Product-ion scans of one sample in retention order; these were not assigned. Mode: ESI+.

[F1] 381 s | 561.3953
++++ (over 70%): 561.3934
++ (10 to 30%): 227.1292 371.2485
+ (up to 10%): 113.1344 133.0898 163.0764 172.1075 189.1079 228.1324 311.1945 372.2589 397.2134 397.2483 402.3283 415.2323 541.3418 559.2947 559.3407

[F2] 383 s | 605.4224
++++ (over 70%): 605.4225
++ (10 to 30%): 319.2221
+ (up to 10%): 133.0856 163.0810 177.1062 307.2185 308.2072 319.1531 320.2166 320.2442 340.1972 365.1362 366.1345 425.3516 427.3598 445.3729 585.4308 603.4136

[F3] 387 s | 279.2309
++++ (over 70%): 279.2272
++ (10 to 30%): 109.0976 131.0808 153.1248 243.2118 261.2265
+ (up to 10%): 95.0861 135.0865 149.0941 154.0862 155.1121 167.0657 179.1347 211.1582 219.1991 225.1763 251.2436 261.1966

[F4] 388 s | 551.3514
++++ (over 70%): 551.3535
+ (up to 10%): 117.0956 125.1342 131.0689 133.0868 171.1628 188.1094 219.1512 232.1115 272.1520 315.2804 331.1814 338.1017 361.1991 371.2286 375.1905 457.3167 549.3514

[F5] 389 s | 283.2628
++++ (over 70%): 265.2560
+++ (30 to 70%): 109.0930 185.1517 209.2019 247.2249 283.2598
++ (10 to 30%): 92.0613 95.0915 97.1036 121.1039 148.0926 153.1323 167.1430 181.1254 191.1599 199.1534 200.1641 266.2518

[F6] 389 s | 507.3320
++++ (over 70%): 507.3257
+++ (30 to 70%): 133.0871
++ (10 to 30%): 117.0904 327.2050
+ (up to 10%): 89.0642 175.0966 177.1086 180.0970 195.1183 211.1255 221.1372 239.0891 289.1644 299.2009 371.1992 418.2413 487.3138 505.3651

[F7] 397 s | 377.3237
++++ (over 70%): 195.1196 377.3215
++ (10 to 30%): 89.0622 133.0844 177.1099
+ (up to 10%): 85.1010 99.1121 111.1237 113.1231 121.0967 127.1500 196.1311 210.0905 247.2339 271.2636 288.7407 306.2036 375.3188

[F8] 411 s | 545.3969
++++ (over 70%): 545.3925
+ (up to 10%): 171.1048 177.0565 249.1891 253.1240 263.0454 320.0967 343.2382 347.1817 365.1534 375.1732 382.1864 431.2412 486.3253 487.2908 487.3293 488.3020 543.3753

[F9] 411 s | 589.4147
++++ (over 70%): 589.4225
+++ (30 to 70%): 409.3489
+ (up to 10%): 99.0462 145.0489 197.1278 373.2424 395.3712 410.2672 410.3430 413.3481 427.3311 427.3579 428.3809 430.3785 531.3372 531.3694 560.3174 587.3853

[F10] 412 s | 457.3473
++++ (over 70%): 438.3600 455.3463
+++ (30 to 70%): 359.2583 439.3619
++ (10 to 30%): 138.0968 155.0957 175.1512 195.1728 207.1378 255.1010 271.1695 275.1034 291.1667 323.2557 397.3485 399.3117 441.3271 441.3640

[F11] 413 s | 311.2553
++++ (over 70%): 95.0841 111.1113 165.1258 237.2233 275.1910 293.2599
+++ (30 to 70%): 151.0947 159.0807 167.0751 179.1792 183.1117 189.1258 211.1733 225.1241 229.1838 267.2268 277.0933 277.1798

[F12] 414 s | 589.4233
++++ (over 70%): 589.4271
+ (up to 10%): 151.0672 191.0602 219.0764 228.1440 237.1060 247.1575 247.2030 255.1454 409.3515 422.2122 427.3638 532.3705 565.3450 572.4308 586.3881 587.3419 587.3980

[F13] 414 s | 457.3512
++++ (over 70%): 457.3473
+++ (30 to 70%): 455.3474
++ (10 to 30%): 229.1631
+ (up to 10%): 136.1215 189.1633 207.1746 208.1763 215.1424 229.1427 230.1639 231.1750 233.1541 234.1218 234.1609 247.1763 437.3246 438.3062 438.3563

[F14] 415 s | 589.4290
++++ (over 70%): 589.4274
+ (up to 10%): 175.0704 213.0833 227.1446 269.1479 269.1838 277.1807 303.1022 303.2632 361.2027 395.2824 410.3468 413.3794 419.2435 550.7904 569.3817 570.2849 587.3788

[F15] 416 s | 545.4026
++++ (over 70%): 545.4017
++ (10 to 30%): 375.1687 487.2903
+ (up to 10%): 169.0732 201.1724 245.1272 263.0352 280.1413 284.0248 337.0902 355.2954 376.1783 431.2201 465.3412 487.1848 488.2740 488.3200 543.3546

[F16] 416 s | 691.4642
++++ (over 70%): 184.0723 691.4733
+++ (30 to 70%): 355.2824
++ (10 to 30%): 356.2804 688.4193
+ (up to 10%): 125.0629 177.1152 185.0780 263.1612 275.2025 337.1258 357.2929 366.1410 452.3339 467.3358 505.2483 572.4306 653.4857

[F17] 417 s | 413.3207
++++ (over 70%): 413.3209
+ (up to 10%): 121.0936 137.1336 152.0520 159.1207 161.1324 163.1210 181.0891 249.0579 253.0599 257.1880 268.1707 340.3237 377.3143 394.3120 395.3769 411.3040 411.3786

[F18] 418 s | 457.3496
++++ (over 70%): 457.3448
+ (up to 10%): 107.0545 159.1241 190.0904 209.0649 211.1746 217.1352 230.2242 231.2197 270.1720 282.0233 287.2443 301.1955 309.1428 423.4138 441.3665 443.3213 455.3269

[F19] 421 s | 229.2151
++++ (over 70%): 229.2117
++ (10 to 30%): 167.1343
+ (up to 10%): 117.0877

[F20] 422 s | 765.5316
++++ (over 70%): 765.5310
+ (up to 10%): 233.1175 246.0653 276.1992 317.1577 337.0980 366.1069 369.2688 397.1936 449.2608 450.3091 451.3294 507.3198 509.2877 525.3451 612.4037 677.4742 690.6035

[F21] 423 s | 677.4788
++++ (over 70%): 677.4746
+++ (30 to 70%): 365.1320
++ (10 to 30%): 337.1029
+ (up to 10%): 211.1085 227.1944 228.1312 249.1033 333.1744 337.0336 338.1021 355.2717 365.0056 366.1305 383.1903 414.2106 427.2291 505.3740 659.3436

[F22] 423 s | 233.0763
++++ (over 70%): 233.0789

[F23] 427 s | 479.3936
++++ (over 70%): 283.1766
+++ (30 to 70%): 177.1125
++ (10 to 30%): 89.0631 99.0875 133.0889 175.1005 193.1902 221.1099 241.2499 258.1650 279.1833 285.2387 304.0820 347.2774 392.3214 421.2050 437.3019 477.3182

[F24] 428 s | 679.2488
++++ (over 70%): 365.1350 677.4814
+++ (30 to 70%): 337.1033
++ (10 to 30%): 337.0691 366.1393
+ (up to 10%): 105.0179 198.1978 233.0723 338.1166 351.2650 367.1380 369.2847 451.2035 498.4014 553.2705 553.4744 597.9283 659.1418

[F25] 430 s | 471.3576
++++ (over 70%): 471.3627
+++ (30 to 70%): 189.1110
++ (10 to 30%): 411.3555 469.3015 469.3334
+ (up to 10%): 121.0869 165.0683 193.1486 203.1752 213.1685 220.1456 310.2316 343.2292 354.3303 363.3705 409.3103 438.3407 453.3249

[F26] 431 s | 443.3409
++++ (over 70%): 443.3402
++ (10 to 30%): 441.3103
+ (up to 10%): 152.0272 173.0791 209.1106 213.1328 223.1538 231.1658 257.2194 262.1610 295.2191 309.1540 326.2056 425.2923 425.3555 427.3502 440.3267 441.3704

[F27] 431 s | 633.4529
++++ (over 70%): 633.4567
++ (10 to 30%): 631.4167
+ (up to 10%): 125.0990 134.0862 159.1076 165.0969 183.1070 217.2066 279.1655 336.2155 337.1109 338.1005 355.1560 365.1015 402.2507 465.3012 473.3663 617.4357

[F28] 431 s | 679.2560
++++ (over 70%): 365.1343
+++ (30 to 70%): 337.1045 353.2611
++ (10 to 30%): 353.2137 366.0979 677.4222 677.4585
+ (up to 10%): 253.1515 272.1588 296.1096 338.1017 338.1194 349.2694 365.0510 366.1412 367.1226 369.2755 383.2724

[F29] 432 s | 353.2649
++++ (over 70%): 353.2619
+ (up to 10%): 108.0950 109.0936 149.1382 153.0667 163.0700 191.1737 249.2114 331.3035 331.6622 335.2231 338.1977 351.1548 351.2071

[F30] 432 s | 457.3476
++++ (over 70%): 457.3485
++ (10 to 30%): 439.3393 455.3301
+ (up to 10%): 127.0582 135.0780 193.1218 217.1536 261.1903 263.9955 273.2315 293.2300 371.3109 395.3039 397.3849 422.3518 437.3206 454.4331 455.3737

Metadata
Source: Homo sapiens
Instrument: maXis
This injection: treatment: decomposition of donor body outdoors; material: skin swab; extract: 80% methanol; clinical group: deceased; method: reverse phase C18, positive ESI, maXis II
Study: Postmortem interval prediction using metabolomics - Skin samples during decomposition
